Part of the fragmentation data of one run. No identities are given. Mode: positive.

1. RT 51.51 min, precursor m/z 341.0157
peak_list <- data.frame(productMz = c(56.9947, 81.0768, 109.0589, 111.1131, 123.1579, 267.2840, 285.2808, 296.1977, 325.0494, 326.0684),
  h = c(3, 5, 8, 6, 7, 13, 36, 3, 100, 72))

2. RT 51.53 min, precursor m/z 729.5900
peak_list <- data.frame(productMz = c(184.0673, 546.5842, 669.5027, 670.5222, 711.6342),
  h = c(100, 3, 3, 28, 14))

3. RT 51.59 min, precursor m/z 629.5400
peak_list <- data.frame(productMz = c(203.2199, 269.2377, 270.2124, 271.3359, 341.3216, 342.3280, 343.3166, 344.2440, 345.3356, 611.5922),
  h = c(4, 5, 6, 5, 100, 100, 50, 3, 5, 7))

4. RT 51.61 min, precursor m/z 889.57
peak_list <- data.frame(productMz = c(341.3151, 342.2877, 343.3569, 627.5908, 628.6155, 629.5533, 704.6738, 706.5579, 871.6483, 872.6090),
  h = c(4, 5, 4, 21, 29, 100, 11, 20, 10, 2))

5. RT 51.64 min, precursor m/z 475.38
peak_list <- data.frame(productMz = c(85.1209, 141.1047, 155.1472, 289.1355, 303.2108, 307.1957, 317.1422, 335.2372, 419.2254, 457.4920),
  h = c(16, 32, 25, 44, 30, 26, 27, 17, 100, 42))

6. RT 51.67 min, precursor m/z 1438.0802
peak_list <- data.frame(productMz = c(706.6093, 707.6040, 720.6334, 731.8525, 732.6434, 733.6188, 746.5892, 889.6689, 915.6757, 1379.1093),
  h = c(94, 6, 14, 8, 100, 5, 15, 6, 7, 5))

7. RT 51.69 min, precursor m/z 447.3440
peak_list <- data.frame(productMz = c(85.1108, 99.1235, 140.1474, 141.1275, 149.0060, 289.1717, 307.1715, 391.2858, 429.4306, 431.0721),
  h = c(25, 20, 2, 88, 7, 100, 39, 1, 3, 20))

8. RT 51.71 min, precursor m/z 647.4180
peak_list <- data.frame(productMz = c(479.2328, 535.2952, 591.3577, 647.4200),
  h = c(7, 57, 100, 86))

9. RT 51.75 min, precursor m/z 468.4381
peak_list <- data.frame(productMz = c(102.0906, 123.1164, 184.0724, 184.1686, 311.2931, 328.3198, 368.3506, 394.3658, 412.3770, 468.4390),
  h = c(2, 3, 2, 2, 20, 21, 93, 1, 4, 100))

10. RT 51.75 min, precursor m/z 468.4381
peak_list <- data.frame(productMz = c(184.1800, 311.3203, 328.3962, 368.4143, 369.3736, 412.3780, 450.4696, 451.4459),
  h = c(2, 13, 19, 100, 3, 7, 4, 2))

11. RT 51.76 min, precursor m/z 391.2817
peak_list <- data.frame(productMz = c(109.1146, 113.1210, 123.1059, 149.0296, 167.0151, 191.1693, 261.1789, 279.1357, 335.4153, 373.3464),
  h = c(2, 30, 2, 100, 18, 2, 15, 86, 2, 15))

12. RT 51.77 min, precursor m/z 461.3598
peak_list <- data.frame(productMz = c(85.0976, 99.0761, 141.1692, 149.0054, 155.1334, 289.0717, 303.1037, 307.1425, 321.1654, 443.4910),
  h = c(41, 44, 82, 24, 67, 100, 94, 44, 35, 29))

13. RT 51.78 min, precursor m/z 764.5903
peak_list <- data.frame(productMz = c(184.0339, 478.2908, 526.3204, 577.6571, 578.6924, 579.5615, 623.5197, 706.5665, 745.5670, 746.5674),
  h = c(59, 2, 4, 3, 7, 59, 100, 72, 1, 5))

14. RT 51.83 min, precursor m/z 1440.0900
peak_list <- data.frame(productMz = c(706.5966, 707.5707, 708.5612, 720.5712, 721.5699, 732.6493, 733.5868, 734.5439, 746.5955, 747.6061),
  h = c(84, 95, 21, 12, 14, 93, 100, 22, 12, 16))

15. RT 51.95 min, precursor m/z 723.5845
peak_list <- data.frame(productMz = c(184.1440, 283.2615, 302.1937, 340.3484, 467.3731, 540.4824, 583.5179, 623.5917, 662.5668, 705.6331),
  h = c(15, 8, 21, 100, 23, 14, 7, 46, 6, 7))

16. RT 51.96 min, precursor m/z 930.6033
peak_list <- data.frame(productMz = c(469.4136, 470.3775, 483.3664, 484.3775, 637.6770, 872.1773, 894.5492, 895.8135, 912.7190, 913.7688),
  h = c(16, 11, 23, 18, 25, 18, 12, 15, 100, 23))

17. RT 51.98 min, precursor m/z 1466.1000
peak_list <- data.frame(productMz = c(732.6798, 733.6429, 734.5796, 746.6194, 747.6101, 748.6113, 915.6658, 916.7043, 917.6975, 1406.9858),
  h = c(64, 100, 54, 7, 15, 8, 4, 6, 4, 6))

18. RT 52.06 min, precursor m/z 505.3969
peak_list <- data.frame(productMz = c(123.1344, 431.2682, 432.4133, 449.3466, 459.5514, 469.5667, 475.5111, 477.4738, 487.5212, 488.5344),
  h = c(5, 6, 6, 26, 6, 8, 52, 5, 100, 26))

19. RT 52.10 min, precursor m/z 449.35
peak_list <- data.frame(productMz = c(141.0859, 142.1451, 289.0815, 290.1509, 291.1839, 308.2584, 309.2457, 391.3876, 413.4990, 431.4451),
  h = c(41, 30, 16, 41, 44, 15, 20, 17, 22, 100))

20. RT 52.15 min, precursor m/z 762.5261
peak_list <- data.frame(productMz = c(95.0853, 109.1004, 121.1009, 124.9992, 184.0726, 185.0761, 186.0769, 265.2519, 577.5163, 621.4844),
  h = c(2, 2, 2, 3, 100, 15, 9, 1, 18, 2))

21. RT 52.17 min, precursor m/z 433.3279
peak_list <- data.frame(productMz = c(85.0802, 127.1237, 141.1066, 149.0100, 275.0584, 289.1699, 293.1888, 307.2545, 377.1787, 415.3977),
  h = c(42, 69, 73, 26, 99, 83, 31, 31, 24, 100))

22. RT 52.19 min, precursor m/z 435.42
peak_list <- data.frame(productMz = c(281.2458, 295.2811, 309.2543, 323.2737, 337.3073, 351.3197, 365.3687, 379.2672, 399.3962, 417.4102),
  h = c(10, 11, 12, 12, 12, 18, 9, 10, 11, 100))

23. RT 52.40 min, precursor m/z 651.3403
peak_list <- data.frame(productMz = c(277.3159, 295.2753, 322.0217, 341.4174, 371.2375, 591.6826, 595.4547, 632.3878, 634.1990, 634.8709),
  h = c(7, 62, 30, 3, 1, 2, 4, 3, 100, 1))

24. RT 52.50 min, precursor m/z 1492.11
peak_list <- data.frame(productMz = c(732.6520, 733.6583, 734.6523, 747.6586, 758.6534, 759.6829, 760.6657, 773.6676, 774.6761, 1433.1965),
  h = c(56, 89, 45, 12, 59, 100, 59, 15, 10, 9))

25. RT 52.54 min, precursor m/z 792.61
peak_list <- data.frame(productMz = c(184.0346, 605.5703, 606.7494, 607.5914, 609.6145, 612.6969, 651.5729, 733.5999, 734.6097, 774.6714),
  h = c(26, 15, 21, 100, 1, 2, 17, 6, 19, 3))

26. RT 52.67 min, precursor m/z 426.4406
peak_list <- data.frame(productMz = c(97.1007, 109.1001, 111.1165, 270.3128, 272.2947, 300.3257, 370.4030, 380.4200, 396.4180, 408.4181),
  h = c(2, 2, 2, 2, 2, 4, 21, 2, 5, 100))

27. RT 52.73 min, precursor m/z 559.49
peak_list <- data.frame(productMz = c(293.3415, 405.4105, 406.4466, 447.3915, 448.4708, 487.5018, 541.4771, 542.5549, 544.4788, 545.4747),
  h = c(2, 12, 3, 100, 9, 3, 13, 2, 10, 3))

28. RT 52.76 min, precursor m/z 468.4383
peak_list <- data.frame(productMz = c(102.0908, 123.1164, 184.1691, 311.2932, 328.3198, 368.3508, 394.3673, 412.3771, 468.4393),
  h = c(1, 2, 1, 12, 14, 62, 1, 2, 100))

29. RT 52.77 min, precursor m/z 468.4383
peak_list <- data.frame(productMz = c(184.2200, 217.2125, 311.3479, 328.3554, 368.4155, 369.4066, 412.4295, 413.4546, 450.5039, 451.5232),
  h = c(2, 2, 12, 19, 100, 10, 6, 2, 5, 3))

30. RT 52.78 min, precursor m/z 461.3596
peak_list <- data.frame(productMz = c(83.1175, 141.1350, 149.0105, 155.1572, 289.1075, 303.1828, 307.1938, 321.2088, 415.4067, 443.4468),
  h = c(7, 70, 15, 58, 100, 77, 34, 29, 5, 33))

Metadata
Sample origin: Homo sapiens
Mass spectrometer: LTQ Orbitrap Velos
Extract: MPLEx chloroform phase (lipids)
Method: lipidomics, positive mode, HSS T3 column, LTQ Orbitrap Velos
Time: 48 h
Treatment: mock infection
Material: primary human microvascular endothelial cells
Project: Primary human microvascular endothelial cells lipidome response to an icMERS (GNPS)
